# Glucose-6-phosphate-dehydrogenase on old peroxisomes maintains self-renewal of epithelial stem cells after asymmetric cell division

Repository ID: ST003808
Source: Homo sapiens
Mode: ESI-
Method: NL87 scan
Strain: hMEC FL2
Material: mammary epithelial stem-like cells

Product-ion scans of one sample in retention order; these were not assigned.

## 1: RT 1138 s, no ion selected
711.100 : 64
720.500 : 63
724.200 : 63
726.800 : 64
739.700 : 63
750.100 : 63
753.800 : 64
756.400 : 63
769.300 : 64
779.700 : 64
788.700 : 100
805.500 : 63
835.100 : 63
904.000 : 66

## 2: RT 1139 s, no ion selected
722.100 : 72
724.700 : 72
734.800 : 72
770.800 : 72
784.900 : 72
814.600 : 72
840.300 : 72
859.600 : 72
876.300 : 72
889.200 : 72
895.800 : 72
899.600 : 72
900.800 : 100
912.600 : 72

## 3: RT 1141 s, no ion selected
720.200 : 97
740.400 : 97
793.100 : 97
799.500 : 97
812.400 : 97
822.900 : 99
825.500 : 97
829.200 : 97
844.700 : 97
855.100 : 97
889.600 : 100
894.800 : 97
903.800 : 97
917.900 : 97

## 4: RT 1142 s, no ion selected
721.900 : 64
732.000 : 64
742.200 : 64
781.100 : 64
784.900 : 64
790.600 : 100
800.300 : 64
806.700 : 64
816.300 : 99
823.700 : 64
829.900 : 64
840.200 : 64
853.000 : 64
868.700 : 64

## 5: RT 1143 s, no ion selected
723.700 : 100
736.600 : 100
740.300 : 99
755.800 : 99
766.200 : 99
779.200 : 99
782.800 : 100
791.900 : 99
795.900 : 99
808.700 : 100
821.500 : 99
858.600 : 100
871.600 : 99
897.400 : 99

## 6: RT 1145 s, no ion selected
704.800 : 64
708.600 : 63
711.300 : 63
721.800 : 63
734.700 : 63
744.600 : 63
747.300 : 64
780.900 : 63
788.600 : 100
793.600 : 63
810.400 : 63
834.700 : 88
859.200 : 63
915.800 : 63

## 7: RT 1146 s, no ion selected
702.800 : 99
706.700 : 99
709.400 : 99
719.600 : 100
726.000 : 99
732.400 : 100
778.500 : 99
807.200 : 99
818.500 : 100
845.400 : 99
850.800 : 99
858.300 : 99
873.900 : 99
884.200 : 99

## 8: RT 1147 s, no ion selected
701.200 : 93
705.000 : 92
721.700 : 92
730.800 : 92
795.300 : 100
797.300 : 93
819.400 : 92
829.500 : 92
835.900 : 92
839.800 : 92
842.300 : 92
843.500 : 92
871.800 : 92
882.000 : 93

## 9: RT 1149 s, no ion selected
715.900 : 99
746.500 : 99
752.900 : 100
778.800 : 99
791.500 : 99
812.000 : 100
821.100 : 99
850.700 : 99
867.500 : 99
880.500 : 99
886.700 : 99
897.200 : 100
910.200 : 99
916.400 : 100

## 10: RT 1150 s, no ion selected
753.500 : 100
783.100 : 100
789.600 : 99
793.600 : 99
819.200 : 99
825.600 : 100
829.300 : 99
848.800 : 100
852.700 : 100
865.600 : 99
871.900 : 100
884.800 : 100
895.000 : 100
911.800 : 99

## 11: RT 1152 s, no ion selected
716.700 : 63
719.500 : 63
732.000 : 64
738.600 : 64
752.700 : 64
761.800 : 63
768.200 : 63
804.400 : 63
827.400 : 64
842.700 : 100
850.900 : 63
857.000 : 64
871.200 : 64
897.000 : 63

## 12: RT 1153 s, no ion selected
700.600 : 99
707.200 : 99
723.900 : 100
730.300 : 99
734.200 : 99
747.100 : 100
763.800 : 99
819.100 : 99
822.800 : 99
826.500 : 99
835.600 : 99
856.000 : 99
882.100 : 100
915.300 : 100
